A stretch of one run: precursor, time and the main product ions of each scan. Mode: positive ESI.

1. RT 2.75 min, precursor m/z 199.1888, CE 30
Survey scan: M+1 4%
M/Z  rel_int
74.0965  2
199.1889  100

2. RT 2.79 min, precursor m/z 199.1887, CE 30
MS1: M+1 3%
M/Z  rel_int
74.0966  2
100.0758  1
199.1889  100

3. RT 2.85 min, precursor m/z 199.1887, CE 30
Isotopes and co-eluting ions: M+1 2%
M/Z  rel_int
74.0963  1
100.0756  1
199.1888  100

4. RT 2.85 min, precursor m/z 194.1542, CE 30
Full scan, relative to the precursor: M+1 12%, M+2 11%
M/Z  rel_int
98.0600  1
104.0705  3
129.0731  1
135.0443  3
194.1541  100

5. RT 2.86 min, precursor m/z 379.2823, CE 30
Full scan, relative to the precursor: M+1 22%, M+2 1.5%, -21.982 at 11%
M/Z  rel_int
217.9471  1
379.2822  100

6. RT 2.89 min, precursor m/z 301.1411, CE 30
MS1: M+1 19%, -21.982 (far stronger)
M/Z  rel_int
93.0697  1
106.0654  2
121.1013  3
173.1299  1
301.1434  100

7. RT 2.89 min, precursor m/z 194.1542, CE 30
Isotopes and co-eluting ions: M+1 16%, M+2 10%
M/Z  rel_int
98.0600  1
104.0708  4
129.0731  1
135.0442  4
194.1541  100

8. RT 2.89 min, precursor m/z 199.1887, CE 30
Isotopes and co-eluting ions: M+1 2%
M/Z  rel_int
74.0966  1
83.0857  1
199.1889  100

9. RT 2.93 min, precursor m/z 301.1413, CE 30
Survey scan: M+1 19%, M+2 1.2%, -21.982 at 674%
M/Z  rel_int
106.0651  1
301.1427  100

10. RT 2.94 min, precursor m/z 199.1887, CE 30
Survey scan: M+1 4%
M/Z  rel_int
74.0965  1
199.1888  100

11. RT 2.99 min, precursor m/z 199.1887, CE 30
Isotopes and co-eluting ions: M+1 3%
M/Z  rel_int
74.0964  1
83.0856  1
100.0757  1
199.1889  100

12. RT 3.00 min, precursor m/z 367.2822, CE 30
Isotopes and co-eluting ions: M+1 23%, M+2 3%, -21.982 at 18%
M/Z  rel_int
304.2187  1
367.2823  100

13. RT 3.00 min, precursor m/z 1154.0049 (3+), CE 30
M/Z  rel_int
86.0964  57
289.1215  23
372.1588  100
390.1693  46
485.2428  64
604.3003  26
1230.7625  23
1304.2937  28
1479.8633  27
1480.3615  26

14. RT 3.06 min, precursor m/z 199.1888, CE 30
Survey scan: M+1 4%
M/Z  rel_int
74.0966  2
199.1889  100

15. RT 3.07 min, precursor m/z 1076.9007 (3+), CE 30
M/Z  rel_int
86.0965  69
291.0647  71
376.1534  62
404.1488  100
489.2783  55
503.2168  48
675.3578  46
685.3224  31
774.4094  45
873.4936  28

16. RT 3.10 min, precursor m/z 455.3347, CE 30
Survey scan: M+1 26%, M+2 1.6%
M/Z  rel_int
113.8382  1
455.3344  100

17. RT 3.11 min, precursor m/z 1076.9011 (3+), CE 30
M/Z  rel_int
86.0965  64
291.0648  58
376.1534  63
404.1488  100
489.2786  65
503.2170  57
675.3573  54
685.3217  34
774.4115  56
873.4929  36

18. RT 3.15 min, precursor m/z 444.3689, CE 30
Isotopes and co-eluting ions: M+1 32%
M/Z  rel_int
71.4243  56
75.5654  64
157.5000  66
158.5359  66
187.7960  61
304.2245  100
341.1122  62

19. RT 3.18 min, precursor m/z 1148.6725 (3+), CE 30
M/Z  rel_int
86.0965  91
273.1270  36
356.1639  100
374.1745  48
469.2480  59
1230.7587  30
1304.2910  39
1304.7931  30
1479.8585  28
1480.3579  27

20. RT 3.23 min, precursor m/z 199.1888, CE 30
M/Z  rel_int
74.0966  2
199.1889  100

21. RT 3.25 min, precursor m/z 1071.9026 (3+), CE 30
M/Z  rel_int
86.0965  100
360.1575  28
388.1538  65
487.2222  32
489.2786  39
556.2435  34
669.3283  30
675.3583  37
758.3758  29
774.4260  29

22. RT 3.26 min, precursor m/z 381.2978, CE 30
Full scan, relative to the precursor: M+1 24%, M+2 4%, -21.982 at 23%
M/Z  rel_int
381.2979  100

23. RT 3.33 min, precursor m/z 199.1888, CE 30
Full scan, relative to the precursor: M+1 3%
M/Z  rel_int
74.0966  1
199.1890  100

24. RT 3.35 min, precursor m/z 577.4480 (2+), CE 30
M/Z  rel_int
101.0961  10
115.0755  11
115.1119  58
117.0911  69
173.1539  100
174.1573  4
175.1328  26
231.1959  22
233.1756  23
906.6620  4

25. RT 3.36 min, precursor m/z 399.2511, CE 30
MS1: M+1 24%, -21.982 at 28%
M/Z  rel_int
177.0923  1
184.0732  2
219.1188  1
255.2313  1
399.2511  100

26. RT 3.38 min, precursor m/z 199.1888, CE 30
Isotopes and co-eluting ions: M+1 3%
M/Z  rel_int
74.0967  1
100.0760  1
199.1889  100

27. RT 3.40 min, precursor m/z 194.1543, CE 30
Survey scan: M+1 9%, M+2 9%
M/Z  rel_int
98.0599  1
104.0707  4
129.0732  1
135.0441  4
194.1541  100

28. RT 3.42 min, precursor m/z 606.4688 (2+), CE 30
M/Z  rel_int
99.0806  6
101.0965  12
115.0758  9
115.1120  74
117.0912  77
173.1539  100
175.1330  30
231.1956  19
233.1748  25
291.2179  6

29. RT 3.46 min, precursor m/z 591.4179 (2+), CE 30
M/Z  rel_int
147.8468  1
147.8619  1
591.4175  100

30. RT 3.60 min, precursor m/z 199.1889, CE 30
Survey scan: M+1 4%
M/Z  rel_int
74.0967  1
199.1889  100

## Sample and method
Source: Arabidopsis thaliana
Instrument: Thermo Q Exactive HF hybrid Orbitrap
Sample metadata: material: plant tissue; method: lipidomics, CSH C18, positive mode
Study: Arabidopsis Nit1 knockout metabolomics
